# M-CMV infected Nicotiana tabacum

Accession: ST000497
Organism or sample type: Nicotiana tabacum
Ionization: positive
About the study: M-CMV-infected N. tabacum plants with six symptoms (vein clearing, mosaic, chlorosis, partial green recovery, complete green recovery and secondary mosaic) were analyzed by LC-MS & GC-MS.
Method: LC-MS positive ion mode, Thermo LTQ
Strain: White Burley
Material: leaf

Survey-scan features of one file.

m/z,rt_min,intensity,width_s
179.0,0.02,4.3e4,2
296.0,0.02,3.6e4,3
281.9,0.02,3.3e4,2
192.0,0.02,2.2e4,3
297.0,0.02,1.9e4,2
364.9,0.02,1.7e4,2
308.8,0.02,1.2e4,2
161.0,0.52,2.5e4,2
498.2,0.52,1.2e4,2
436.1,0.52,1.0e4,2
416.5,0.52,4.3e4,6
488.9,0.52,2.6e4,4
616.9,0.52,2.3e4,7
560.2,0.52,2.0e4,3
514.9,0.52,2.0e4,1
583.9,0.52,2.0e4,3
330.7,0.52,1.9e4,3
816.9,0.52,1.8e4,2
379.5,0.52,1.8e4,2
444.1,0.52,1.7e4,6
732.1,0.52,1.6e4,2
320.9,0.52,1.5e4,2
399.2,0.52,1.5e4,5
470.5,0.52,1.3e4,3
694.9,0.52,1.3e4,1
840.1,0.52,1.3e4,3
715.3,0.52,1.1e4,3
393.2,0.52,1.0e4,3
776.8,0.52,9.5e3,1
296.9,0.52,9.4e3,2
660.5,0.53,2.2e4,3
517.0,0.53,2.2e4,4
504.1,0.53,1.7e4,3
526.3,0.53,1.6e4,3
438.0,0.53,1.3e4,2
903.3,0.53,1.2e4,2
665.9,0.53,1.2e4,3
462.0,0.53,1.2e4,3
362.8,0.54,5.3e4,3
212.6,0.54,5.0e4,2
491.0,0.54,3.6e4,3
419.6,0.54,2.3e4,4
699.6,0.54,2.0e4,3
538.1,0.54,1.8e4,2
576.8,0.54,1.7e4,2
561.7,0.54,1.6e4,3
649.1,0.54,1.5e4,4
861.1,0.54,1.5e4,5
556.9,0.54,1.5e4,3
600.8,0.54,1.5e4,7
885.3,0.54,1.5e4,4
691.2,0.54,1.4e4,3
675.9,0.54,1.4e4,9
563.2,0.54,1.3e4,3
255.2,0.54,1.2e4,6
630.0,0.54,1.2e4,2
579.3,0.54,1.2e4,4
869.3,0.54,9.7e3,2
230.9,0.54,3.6e4,5
557.2,0.54,2.8e4,5
789.1,0.54,2.3e4,4
674.3,0.54,2.2e4,4
762.9,0.54,2.2e4,3
661.5,0.54,2.2e4,3
546.8,0.54,2.1e4,3
704.1,0.54,2.0e4,4
731.1,0.54,1.9e4,5
725.7,0.54,1.8e4,3
514.4,0.54,1.7e4,4
302.8,0.54,1.7e4,5
747.4,0.54,1.7e4,2
188.2,0.54,1.7e4,6
448.2,0.54,1.7e4,4
504.9,0.54,1.6e4,1
266.8,0.54,1.6e4,5
449.1,0.54,1.6e4,4
638.9,0.54,1.5e4,8
958.6,0.54,1.5e4,3
832.9,0.54,1.5e4,3
620.1,0.54,1.5e4,3
677.0,0.54,1.5e4,6
963.2,0.54,1.4e4,4
306.9,0.54,1.4e4,5
542.4,0.54,1.2e4,4
368.5,0.54,1.2e4,3
539.9,0.54,1.1e4,4
680.2,0.54,1.1e4,3
750.6,0.54,1.1e4,5
850.8,0.54,9.9e3,3
178.0,0.55,5.4e4,5
192.9,0.55,5.0e4,5
443.1,0.55,4.5e4,5
183.0,0.55,3.8e4,5
529.0,0.55,3.3e4,6
805.2,0.55,3.1e4,3
254.2,0.55,2.7e4,5
685.0,0.55,2.6e4,8
445.1,0.55,2.5e4,6
533.2,0.55,2.5e4,2
349.6,0.55,2.2e4,6
